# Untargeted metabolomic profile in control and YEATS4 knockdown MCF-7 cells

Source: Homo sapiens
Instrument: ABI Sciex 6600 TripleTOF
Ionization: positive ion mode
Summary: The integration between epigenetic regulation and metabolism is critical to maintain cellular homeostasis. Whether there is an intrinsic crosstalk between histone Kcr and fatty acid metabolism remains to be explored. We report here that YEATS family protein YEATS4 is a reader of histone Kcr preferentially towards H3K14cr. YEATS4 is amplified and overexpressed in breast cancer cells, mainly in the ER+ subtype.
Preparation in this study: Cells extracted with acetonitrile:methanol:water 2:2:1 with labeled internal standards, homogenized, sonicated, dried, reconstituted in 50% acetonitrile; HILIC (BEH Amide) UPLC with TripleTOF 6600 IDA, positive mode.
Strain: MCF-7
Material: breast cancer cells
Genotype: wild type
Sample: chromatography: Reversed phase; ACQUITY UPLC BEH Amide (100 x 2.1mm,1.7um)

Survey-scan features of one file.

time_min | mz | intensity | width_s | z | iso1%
4.60 | 520.060 | 7.7e3 | 3 | - | -
4.60 | 645.081 | 7.0e3 | 3 | - | -
4.60 | 539.035 | 6.8e3 | 4 | - | -
4.60 | 707.592 | 6.6e3 | 3 | - | -
4.60 | 332.529 | 5.7e3 | 3 | - | -
4.60 | 518.113 | 5.0e3 | 3 | - | -
4.60 | 895.120 | 4.4e3 | 3 | - | -
4.60 | 648.082 | 3.8e3 | 3 | - | -
4.60 | 1023.149 | 3.1e3 | 3 | - | -
4.60 | 184.079 | 2.8e3 | 3 | - | -
4.60 | 601.542 | 2.7e3 | 3 | - | -
4.60 | 507.164 | 2.4e3 | 4 | - | -
4.60 | 726.567 | 2.3e3 | 3 | 1 | 57
4.60 | 958.129 | 2.2e3 | 4 | - | -
4.60 | 257.126 | 2.2e3 | 3 | - | -
4.60 | 125.646 | 2.2e3 | 4 | - | -
4.60 | 418.006 | 2.0e3 | 3 | - | -
4.60 | 718.579 | 1.9e3 | 3 | 1 | 68
4.60 | 468.537 | 1.9e3 | 3 | - | -
4.60 | 584.068 | 1.9e3 | 3 | - | -
4.60 | 657.069 | 1.7e3 | 3 | - | -
4.60 | 594.559 | 1.7e3 | 3 | - | -
4.60 | 666.050 | 1.6e3 | 3 | - | -
4.60 | 223.997 | 1.5e3 | 4 | - | -
4.60 | 898.124 | 1.4e3 | 3 | - | -
4.60 | 292.988 | 1.3e3 | 4 | - | -
4.60 | 782.090 | 1.3e3 | 3 | - | -
4.62 | 269.171 | 7.3e3 | 5 | - | -
4.62 | 447.256 | 3.4e3 | 3 | - | -
4.62 | 451.962 | 2.5e3 | 4 | - | -
4.62 | 576.984 | 2.4e3 | 4 | - | -
4.62 | 541.033 | 1.9e3 | 3 | - | -
4.62 | 435.997 | 1.6e3 | 4 | - | -
4.62 | 702.001 | 1.5e3 | 4 | - | -
4.62 | 171.081 | 1.3e3 | 6 | - | -
4.63 | 261.144 | 5.6e3 | 4 | - | -
4.63 | 279.169 | 2.5e3 | 6 | - | -
4.63 | 112.089 | 1.7e3 | 6 | - | -
4.63 | 244.116 | 1.4e3 | 3 | - | -
4.63 | 188.182 | 1.4e3 | 10 | - | -
4.64 | 220.036 | 7.9e3 | 3 | - | -
4.64 | 77.040 | 4.1e3 | 4 | - | -
4.64 | 264.081 | 4.0e3 | 3 | - | -
4.64 | 107.051 | 2.7e3 | 4 | - | -
4.64 | 110.074 | 2.1e3 | 7 | - | -
4.64 | 83.012 | 2.0e3 | 6 | - | -
4.64 | 378.032 | 2.0e3 | 2 | - | -
4.64 | 287.124 | 1.7e3 | 4 | - | -
4.65 | 337.120 | 1.2e4 | 3 | - | -
4.65 | 406.074 | 8.9e3 | 2 | - | -
4.65 | 342.075 | 6.8e3 | 3 | - | -
4.65 | 175.124 | 5.7e3 | 8 | 1 | 9
4.65 | 268.136 | 3.9e3 | 2 | - | -
4.65 | 530.164 | 2.8e3 | 2 | - | -
4.65 | 224.992 | 2.6e3 | 3 | - | -
4.65 | 109.068 | 2.5e3 | 3 | - | -
4.65 | 288.109 | 1.9e3 | 6 | - | -
4.65 | 284.111 | 1.7e3 | 4 | - | -
4.65 | 359.137 | 1.7e3 | 7 | - | -
4.65 | 246.154 | 1.3e3 | 3 | - | -
4.65 | 504.117 | 1.3e3 | 4 | - | -
4.65 | 327.118 | 1.2e3 | 4 | - | -
4.66 | 273.123 | 8.6e3 | 5 | - | -
4.66 | 197.067 | 4.6e3 | 8 | - | -
4.66 | 293.021 | 4.0e3 | 3 | - | -
4.66 | 466.167 | 2.5e3 | 4 | 1 | 28
4.66 | 366.177 | 2.0e3 | 4 | - | -
4.66 | 298.056 | 1.4e3 | 7 | - | -
4.66 | 399.160 | 1.3e3 | 5 | - | -
4.67 | 452.083 | 7.9e3 | 2 | - | -
4.67 | 168.002 | 5.5e3 | 4 | - | -
4.67 | 299.103 | 4.8e3 | 4 | - | -
4.67 | 212.049 | 4.1e3 | 3 | - | -
4.67 | 258.065 | 1.4e3 | 3 | - | -
4.67 | 440.120 | 1.4e3 | 3 | - | -
4.67 | 325.998 | 1.2e3 | 5 | - | -
4.69 | 303.098 | 1.1e4 | 3 | - | -
4.69 | 367.095 | 4.7e3 | 3 | - | -
4.69 | 201.094 | 4.0e3 | 4 | - | -
4.69 | 246.036 | 1.5e3 | 4 | - | -
4.69 | 423.237 | 1.3e3 | 5 | - | -
4.70 | 276.191 | 7.6e3 | 4 | - | -
4.70 | 401.255 | 5.2e3 | 6 | - | -
4.70 | 106.053 | 3.0e3 | 3 | - | -
4.70 | 363.104 | 1.9e3 | 6 | 1 | 16
4.71 | 256.974 | 1.1e4 | 5 | - | -
4.71 | 245.159 | 6.0e3 | 3 | - | -
4.71 | 238.045 | 3.3e3 | 9 | - | -
4.71 | 314.034 | 3.0e3 | 9 | - | -
4.71 | 287.138 | 2.9e3 | 9 | - | -
4.71 | 121.087 | 2.7e3 | 9 | - | -
4.71 | 272.022 | 1.5e3 | 5 | - | -
4.72 | 180.106 | 3.2e3 | 5 | - | -
4.72 | 357.228 | 1.6e3 | 3 | - | -
4.72 | 278.091 | 1.5e3 | 5 | - | -
4.72 | 328.052 | 1.3e3 | 9 | - | -
4.72 | 302.042 | 1.2e3 | 3 | - | -
4.75 | 214.100 | 1.3e3 | 6 | - | -
4.76 | 167.036 | 4.8e3 | 2 | - | -
4.76 | 444.287 | 3.7e3 | 3 | - | -
